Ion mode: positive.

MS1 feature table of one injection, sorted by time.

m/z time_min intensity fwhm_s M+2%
506.230 15.09 1.7e1 5 -
357.288 15.09 1.6e1 4 -
124.968 15.09 1.6e1 14 -
125.973 15.09 1.6e1 5 -
630.546 15.09 2.2e1 7 -
484.462 15.09 2.0e1 4 -
137.968 15.09 1.5e1 10 -
975.487 15.10 6.7e1 11 -
522.473 15.10 4.9e1 6 -
496.458 15.10 3.5e1 9 -
574.489 15.10 3.1e1 3 -
970.536 15.10 2.2e1 5 -
563.504 15.10 1.9e1 4 -
258.896 15.10 1.5e1 4 -
112.977 15.10 1.4e1 7 -
539.166 15.11 5.5e1 12 -
543.167 15.11 4.2e1 8 -
156.993 15.11 2.2e1 9 -
538.504 15.12 4.9e1 8 -
245.873 15.12 4.5e1 15 -
144.988 15.12 4.1e1 8 -
302.965 15.12 3.5e1 5 -
526.488 15.12 3.3e1 7 -
154.975 15.12 2.6e1 4 -
577.520 15.12 2.5e1 4 -
140.962 15.12 2.0e1 4 -
581.536 15.13 2.5e1 3 -
558.464 15.13 2.3e1 2 -
142.994 15.14 4.6e1 4 -
634.593 15.14 3.5e1 3 -
542.165 15.14 3.2e1 3 -
588.504 15.14 3.0e1 5 -
117.967 15.14 2.6e1 23 -
518.441 15.14 2.1e1 8 -
537.482 15.14 2.0e1 6 -
607.569 15.14 1.9e1 6 -
578.522 15.15 4.9e1 5 -
314.269 15.15 4.8e1 7 -
101.512 15.15 4.6e1 14 -
608.572 15.15 3.8e1 7 -
521.449 15.15 1.8e1 5 -
773.416 15.15 1.4e1 3 -
538.493 15.15 4.6e1 3 -
580.539 15.15 4.4e1 9 -
564.513 15.15 4.2e1 3 -
529.216 15.15 3.2e1 3 -
538.172 15.15 1.6e1 5 -
541.508 15.15 1.3e1 3 -
622.583 15.16 3.9e1 12 -
574.492 15.16 3.5e1 4 -
616.373 15.16 2.3e1 3 -
647.587 15.16 1.6e1 7 -
606.556 15.17 4.2e1 10 -
284.906 15.17 4.2e1 5 -
660.598 15.17 2.3e1 6 -
514.493 15.17 2.0e1 3 -
149.029 15.17 1.5e1 5 -
145.958 15.18 5.1e1 19 -
594.547 15.18 3.5e1 8 -
510.473 15.18 3.5e1 3 -
498.471 15.18 2.6e1 3 -
601.378 15.18 2.6e1 4 -
492.436 15.18 2.0e1 5 -
113.516 15.18 1.9e1 5 -
186.978 15.19 7.1e1 30 -
600.373 15.19 3.5e1 6 -
100.964 15.19 2.6e1 21 -
244.882 15.19 1.9e1 6 -
515.329 15.20 5.7e1 9 -
494.433 15.20 2.8e1 7 -
167.987 15.20 2.0e1 5 -
548.484 15.20 4.5e1 14 -
534.466 15.20 3.5e1 7 -
568.543 15.20 3.0e1 7 -
510.357 15.20 3.0e1 4 -
666.642 15.20 2.2e1 5 -
102.512 15.20 1.6e1 14 -
991.443 15.20 1.3e1 4 -
100.017 15.21 6.7e1 44 -
522.476 15.21 5.5e1 5 -
564.502 15.21 5.2e1 3 -
165.992 15.21 4.8e1 38 -
495.423 15.21 1.7e1 4 -
286.902 15.21 1.7e1 4 -
605.535 15.21 1.7e1 5 -
702.607 15.21 1.5e1 5 -
454.418 15.21 1.3e1 3 -
243.878 15.22 7.4e1 34 -
538.500 15.22 4.7e1 3 -
618.554 15.22 4.3e1 7 -
560.483 15.22 3.7e1 7 -
447.226 15.22 2.8e1 5 -
506.432 15.22 2.8e1 5 -
546.458 15.22 2.4e1 4 -
555.526 15.22 1.5e1 6 -
522.464 15.23 5.5e1 9 -
520.447 15.23 3.7e1 4 -
621.570 15.23 2.9e1 6 -
146.986 15.23 2.1e1 6 -
641.069 15.23 1.8e1 4 -
